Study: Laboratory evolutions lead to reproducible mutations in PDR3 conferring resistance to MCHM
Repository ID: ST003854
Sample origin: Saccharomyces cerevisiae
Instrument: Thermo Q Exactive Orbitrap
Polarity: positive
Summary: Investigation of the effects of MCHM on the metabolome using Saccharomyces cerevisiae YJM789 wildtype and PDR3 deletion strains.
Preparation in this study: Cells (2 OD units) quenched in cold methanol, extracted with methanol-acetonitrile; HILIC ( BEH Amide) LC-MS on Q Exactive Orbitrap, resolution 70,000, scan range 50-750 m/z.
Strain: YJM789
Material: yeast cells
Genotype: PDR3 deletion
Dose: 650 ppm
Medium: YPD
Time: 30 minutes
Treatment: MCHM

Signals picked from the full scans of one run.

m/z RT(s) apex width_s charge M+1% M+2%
428.730 170 4.6e5 6 - - -
273.156 170 4.5e5 5 - - -
148.089 170 3.5e5 4 - - -
475.247 170 3.1e5 3 - - -
376.220 170 2.7e5 6 - - -
356.691 171 2.1e6 4 2 33 -
129.103 171 1.7e6 6 - - -
549.776 171 1.5e6 4 2 48 -
387.691 171 1.4e6 4 2 24 -
352.664 171 1.3e6 3 - - -
158.087 171 1.3e6 4 - - -
131.579 171 1.2e6 4 - - -
187.606 171 1.0e6 4 - - -
718.345 171 6.7e5 4 2 77 -
186.124 171 6.6e5 4 - - -
231.122 171 6.1e5 4 - - -
275.125 171 6.1e5 5 - - -
586.270 171 5.3e5 5 2 73 -
194.614 171 4.7e5 5 - - -
417.691 171 4.6e5 3 - - -
166.600 171 4.4e5 6 - - -
138.066 172 2.2e6 6 - - -
160.085 172 2.2e6 4 - - -
248.137 172 1.8e6 3 - - -
305.182 172 1.4e6 4 - - -
439.728 172 1.3e6 4 2 49 -
521.763 172 1.3e6 5 2 50 -
209.606 172 1.1e6 7 - - -
267.120 172 1.0e6 6 - - -
253.117 172 9.7e5 5 - - -
262.151 172 9.2e5 4 - - -
266.161 172 8.4e5 5 - - -
189.106 172 8.2e5 6 - - -
110.016 172 8.0e5 6 - - -
629.800 172 7.3e5 4 - - -
260.112 172 7.2e5 6 - - -
145.085 172 7.0e5 5 - - -
274.127 172 6.2e5 2 - - -
202.599 172 5.9e5 8 - - -
319.162 172 5.9e5 5 - - -
144.090 172 4.6e5 4 - - -
393.194 172 4.5e5 5 - - -
260.124 172 4.5e5 3 - - -
542.294 172 4.3e5 4 - - -
415.206 172 4.3e5 3 - - -
134.086 172 4.2e5 5 - - -
695.343 172 2.9e5 3 - - -
110.014 172 2.8e5 14 - - -
397.675 172 2.6e6 4 2 39 -
301.649 172 2.1e6 4 2 24 -
343.677 172 2.0e6 4 2 34 -
473.716 172 1.1e6 5 2 43 -
109.524 172 1.1e6 3 - - -
110.026 172 1.0e6 13 - - -
195.603 172 8.7e5 8 - - -
246.109 172 6.6e5 6 - - -
323.164 172 6.4e5 4 - - -
324.651 172 5.4e5 3 - - -
289.162 172 5.2e5 7 - - -
272.021 172 5.2e5 8 - - -
175.108 172 4.8e5 8 - - -
133.033 172 4.4e5 7 - - -
272.152 172 4.1e5 3 - - -
430.198 172 3.2e5 10 - - -
196.101 172 3.0e5 6 - - -
131.082 173 2.0e6 5 - - -
532.268 173 1.7e6 4 2 62 -
261.156 173 1.5e6 6 - - -
416.196 173 1.4e6 4 2 45 -
524.763 173 1.3e6 4 2 53 -
262.123 173 1.2e6 3 - - -
123.056 173 9.9e5 26 - - -
473.218 173 7.9e5 4 - - -
450.713 173 6.4e5 5 - - -
188.595 173 5.9e5 10 - - -
99.013 173 5.8e5 14 - - -
160.090 173 5.0e5 4 - - -
359.522 173 3.5e5 9 - - -
266.130 173 3.1e5 3 - - -
513.748 173 3.1e5 4 - - -
230.132 173 2.4e5 3 - - -
498.741 174 1.6e6 4 2 52 -
396.161 174 1.3e6 3 - - -
527.880 174 1.1e6 4 3 73 -
201.603 174 8.8e5 3 - - -
340.472 174 8.2e5 4 - - -
419.215 174 7.8e5 4 - - -
380.684 174 7.7e5 5 - - -
252.127 174 7.6e5 6 - - -
434.200 174 7.5e5 4 - - -
230.612 174 6.9e5 3 - - -
420.208 174 6.2e5 3 - - -
344.667 174 6.2e5 6 - - -
90.008 174 5.9e5 23 - - -
280.638 174 4.9e5 6 - - -
588.275 174 4.8e5 3 - - -
373.154 174 4.6e5 3 - - -
223.124 174 4.4e5 7 - - -
510.204 174 3.8e5 3 - - -
181.606 174 3.6e5 7 - - -
